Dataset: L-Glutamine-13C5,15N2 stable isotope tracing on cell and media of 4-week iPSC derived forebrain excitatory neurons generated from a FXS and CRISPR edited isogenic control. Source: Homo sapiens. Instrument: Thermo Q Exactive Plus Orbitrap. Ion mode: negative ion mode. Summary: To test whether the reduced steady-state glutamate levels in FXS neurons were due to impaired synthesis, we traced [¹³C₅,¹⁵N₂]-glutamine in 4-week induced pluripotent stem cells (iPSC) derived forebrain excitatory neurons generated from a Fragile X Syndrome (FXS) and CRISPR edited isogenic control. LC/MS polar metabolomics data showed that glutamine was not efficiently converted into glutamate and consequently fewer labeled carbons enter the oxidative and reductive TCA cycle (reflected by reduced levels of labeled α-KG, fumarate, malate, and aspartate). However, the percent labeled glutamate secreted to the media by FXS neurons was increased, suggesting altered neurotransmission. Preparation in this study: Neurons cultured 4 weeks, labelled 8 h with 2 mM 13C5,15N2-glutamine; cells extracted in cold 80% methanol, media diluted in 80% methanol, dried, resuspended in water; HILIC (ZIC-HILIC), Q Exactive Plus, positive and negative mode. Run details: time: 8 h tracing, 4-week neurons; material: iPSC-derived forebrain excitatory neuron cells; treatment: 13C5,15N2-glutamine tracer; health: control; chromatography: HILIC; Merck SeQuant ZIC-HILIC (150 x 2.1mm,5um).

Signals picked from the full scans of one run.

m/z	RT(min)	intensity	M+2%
278.125	5.99	1.5e7	-
557.257	6.01	1.6e6	6
234.135	6.01	1.3e6	-
161.008	6.05	1.0e6	-
91.029	6.15	2.4e6	-
151.025	6.27	1.2e6	-
83.024	6.41	3.8e6	-
116.071	6.44	3.4e7	-
106.040	6.44	2.3e7	-
91.029	6.44	3.7e6	-
175.062	6.44	1.4e6	-
94.979	6.46	5.8e6	-
172.957	6.46	1.9e6	-
166.054	6.46	9.8e5	-
106.040	6.56	1.7e7	-
130.086	6.60	7.2e6	-
83.024	6.63	3.4e6	-
91.029	6.63	2.9e6	-
114.055	6.65	5.3e6	-
105.018	6.65	2.6e6	-
252.088	6.70	2.7e6	-
122.975	6.72	2.8e6	-
140.985	6.72	1.1e6	-
180.066	6.75	3.5e7	-
383.123	6.75	4.3e6	3
354.032	6.75	2.6e6	6
106.040	6.77	1.2e7	-
136.051	6.77	1.0e6	-
196.061	6.77	8.0e5	-
220.101	6.78	1.1e6	-
253.086	6.79	2.3e6	5
202.048	6.79	1.1e6	-
106.040	6.91	1.1e7	-
342.120	6.96	1.6e7	2
222.077	6.96	2.1e6	-
685.248	6.96	1.3e6	8
298.130	6.97	1.9e6	1
106.040	7.08	1.3e7	-
132.056	7.08	2.9e6	-
91.029	7.08	2.3e6	-
